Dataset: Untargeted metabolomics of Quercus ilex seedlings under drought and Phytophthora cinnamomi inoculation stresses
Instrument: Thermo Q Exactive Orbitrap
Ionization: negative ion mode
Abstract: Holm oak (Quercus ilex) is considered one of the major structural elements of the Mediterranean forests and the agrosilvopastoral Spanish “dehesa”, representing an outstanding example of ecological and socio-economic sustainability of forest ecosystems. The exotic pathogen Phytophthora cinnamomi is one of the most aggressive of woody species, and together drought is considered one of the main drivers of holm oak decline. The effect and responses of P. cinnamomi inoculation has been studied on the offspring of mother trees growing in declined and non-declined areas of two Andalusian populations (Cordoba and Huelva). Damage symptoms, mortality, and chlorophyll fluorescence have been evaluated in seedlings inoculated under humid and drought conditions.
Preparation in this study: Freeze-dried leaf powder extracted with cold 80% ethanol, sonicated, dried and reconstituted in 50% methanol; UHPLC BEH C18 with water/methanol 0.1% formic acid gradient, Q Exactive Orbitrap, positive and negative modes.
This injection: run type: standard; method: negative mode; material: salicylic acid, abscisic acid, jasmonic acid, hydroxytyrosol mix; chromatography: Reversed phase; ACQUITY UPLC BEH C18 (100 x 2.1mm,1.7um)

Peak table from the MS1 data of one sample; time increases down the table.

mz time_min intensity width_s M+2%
118.927 3.16 5.2e5 3 -
165.040 3.19 8.9e4 131 -
123.045 3.22 2.0e5 3 -
371.850 3.22 1.2e5 45 -
187.061 3.23 7.1e5 5 -
113.153 3.23 1.5e5 7 -
113.004 3.23 8.4e4 11 -
132.868 3.27 4.4e5 6 -
152.161 3.27 9.9e4 5 -
491.890 3.27 8.4e4 3 -
303.944 3.28 8.9e5 6 -
251.033 3.28 8.4e5 6 -
189.032 3.28 7.7e5 6 34
118.927 3.28 6.4e5 11 -
75.009 3.28 5.7e5 8 -
307.118 3.28 4.6e5 4 -
365.965 3.28 4.0e5 6 -
199.061 3.28 3.8e5 5 -
401.921 3.28 3.6e5 6 -
371.931 3.28 3.5e5 6 -
221.043 3.28 3.5e5 6 -
347.960 3.28 3.4e5 6 -
360.030 3.28 2.8e5 4 -
349.949 3.28 2.8e5 6 -
423.903 3.28 2.3e5 5 -
134.865 3.28 2.2e5 6 -
122.037 3.28 2.1e5 5 -
260.988 3.28 2.1e5 4 -
439.919 3.28 1.6e5 5 -
112.404 3.28 1.6e5 63 -
521.880 3.28 1.5e5 4 -
287.949 3.28 1.3e5 5 -
295.983 3.28 1.2e5 5 -
127.015 3.28 1.0e5 14 -
321.009 3.28 9.9e4 3 -
267.048 3.30 4.9e5 6 -
252.981 3.30 4.5e5 6 -
113.571 3.30 1.6e5 36 -
417.937 3.30 1.4e5 4 -
414.907 3.30 9.8e4 4 -
113.025 3.31 5.2e5 5 -
141.019 3.31 3.0e5 358 -
208.931 3.31 1.1e5 6 -
199.940 3.33 8.8e4 78 -
115.920 3.34 7.2e5 103 -
99.009 3.35 1.9e5 14 -
113.572 3.35 9.1e4 6 -
221.055 3.35 8.8e4 26 -
89.024 3.37 8.3e5 16 -
112.999 3.38 1.3e5 12 -
113.123 3.38 1.0e5 6 -
391.840 3.38 8.3e4 12 -
112.945 3.39 2.8e5 18 -
112.959 3.39 1.5e5 6 -
311.833 3.39 8.4e4 23 -
183.066 3.42 5.3e5 6 -
113.153 3.43 1.4e5 9 -
116.932 3.43 1.3e5 10 -
114.952 3.43 9.3e4 33 -
298.867 3.45 8.1e4 8 -
112.417 3.46 4.2e5 5 -
112.404 3.46 1.4e5 11 -
113.557 3.47 5.7e5 11 -
117.056 3.47 1.1e5 36 -
118.927 3.49 5.5e5 7 -
116.933 3.50 1.4e5 13 -
231.884 3.50 1.0e5 35 -
199.061 3.51 9.3e5 5 -
118.927 3.53 4.9e5 4 -
297.038 3.53 1.3e5 3 -
111.998 3.53 1.0e5 69 -
305.103 3.54 1.8e5 4 -
99.009 3.54 1.6e5 5 -
433.815 3.54 9.6e4 170 -
113.985 3.54 9.0e4 13 -
112.418 3.58 6.0e5 11 -
113.555 3.58 4.2e5 3 -
112.999 3.58 2.0e5 11 -
404.874 3.58 1.9e5 109 -
113.011 3.58 1.7e5 3 -
115.040 3.58 1.1e5 179 -
142.946 3.58 9.8e4 40 -
80.975 3.58 9.7e4 9 -
113.556 3.59 6.8e5 11 -
118.927 3.59 4.9e5 3 -
149.024 3.59 3.5e5 11 -
157.050 3.59 9.6e4 58 -
93.008 3.59 8.7e4 20 -
215.033 3.59 8.6e4 45 -
163.004 3.61 1.7e5 19 -
113.153 3.61 1.4e5 12 -
175.061 3.61 1.1e5 61 -
127.040 3.61 9.4e4 194 -
259.044 3.61 9.1e4 61 -
135.902 3.61 8.8e4 71 -
341.850 3.62 2.3e5 111 -
197.082 3.64 1.9e5 5 -
237.907 3.64 1.0e5 19 -
112.419 3.65 6.7e5 17 -
112.405 3.65 1.5e5 13 -
97.423 3.65 9.6e4 13 -
266.905 3.66 1.9e5 56 -
426.807 3.66 9.6e4 55 -
75.009 3.68 6.4e5 7 -
274.887 3.68 2.1e5 152 -
89.024 3.69 8.6e5 39 -
112.420 3.70 5.9e5 3 -
208.931 3.72 8.4e4 15 -
307.883 3.73 8.8e4 42 -
75.009 3.74 5.6e5 3 -
242.892 3.77 9.0e4 17 -
112.849 3.77 8.1e4 23 -
75.009 3.78 4.9e5 6 -
112.947 3.80 2.5e5 18 -
118.927 3.82 5.7e5 14 -
197.045 3.84 3.0e5 3 -
112.965 3.84 8.2e4 22 -
96.976 3.85 9.1e4 15 -
398.858 3.85 8.4e4 61 -
307.891 3.86 2.1e5 126 -
289.072 3.88 2.1e5 32 -
211.061 3.88 1.8e5 3 -
210.916 3.88 1.0e5 130 -
139.040 3.88 8.9e4 64 -
113.555 3.89 2.7e5 5 -
271.082 3.91 8.9e4 6 -
187.061 3.92 9.4e4 20 -
112.419 3.93 6.0e5 8 -
97.423 3.93 1.1e5 6 -
113.556 3.95 6.2e5 8 -
116.933 3.95 1.5e5 5 -
97.424 3.95 1.0e5 28 -
114.952 3.96 8.6e4 23 -
138.987 3.96 8.4e4 86 -
166.924 3.96 8.3e4 25 -
420.840 3.97 1.6e5 132 -
112.421 3.97 1.1e5 9 -
118.927 3.99 5.6e5 6 -
278.899 3.99 3.3e5 138 -
96.966 3.99 3.0e5 35 -
243.896 3.99 8.4e4 44 -
335.804 3.99 8.4e4 14 -
227.913 4.03 2.5e5 131 -
316.906 4.03 8.9e4 137 -
463.804 4.03 8.3e4 14 -
113.558 4.04 4.5e5 3 -
340.877 4.04 1.0e5 127 -
117.936 4.04 9.0e4 22 -
112.420 4.05 5.1e5 6 -
427.849 4.05 1.2e5 24 -
118.927 4.07 5.5e5 6 -
75.009 4.07 4.9e5 10 -
87.009 4.07 4.9e5 229 -
230.029 4.07 8.7e4 48 -
112.965 4.07 8.6e4 15 -
164.895 4.07 8.3e4 19 -
148.061 4.08 2.1e5 278 -
113.000 4.08 1.3e5 14 -
451.820 4.08 9.9e4 86 -
132.900 4.08 8.7e4 85 -
112.959 4.09 1.3e5 7 -
154.933 4.09 8.5e4 7 -
113.555 4.11 4.1e5 6 -
203.056 4.12 6.4e5 3 -
183.066 4.13 1.1e6 3 -
96.972 4.13 5.3e5 7 -
113.153 4.13 1.5e5 6 -
113.571 4.15 1.7e5 42 -
112.404 4.15 1.6e5 42 -
171.066 4.15 9.9e4 81 -
112.966 4.15 9.2e4 19 -
117.056 4.15 8.8e4 20 -
371.850 4.16 1.2e5 89 -
113.014 4.16 9.8e4 13 -
112.945 4.17 2.8e5 45 -
102.957 4.19 6.2e5 48 -
197.082 4.19 1.2e5 9 -
112.958 4.19 1.1e5 6 -
113.001 4.19 1.1e5 13 -
213.077 4.20 7.1e5 3 -
112.419 4.22 7.4e5 11 -
113.557 4.22 7.4e5 14 -
181.051 4.22 1.3e5 6 -
96.519 4.22 1.0e5 25 -
263.092 4.22 8.5e4 16 -
278.937 4.22 8.3e4 66 -
137.024 4.23 1.1e6 174 -
241.108 4.23 2.1e5 6 -
113.153 4.23 1.3e5 16 -
154.933 4.23 8.9e4 7 -
75.009 4.24 5.6e5 66 -
113.555 4.24 4.9e5 6 -
145.050 4.24 4.9e5 5 -
273.098 4.24 2.1e5 3 -
242.893 4.24 1.0e5 22 -
114.952 4.24 9.7e4 15 -
154.947 4.24 8.4e4 32 -
259.119 4.27 5.7e5 3 -
113.985 4.27 1.3e5 27 -
103.920 4.27 8.8e4 74 -
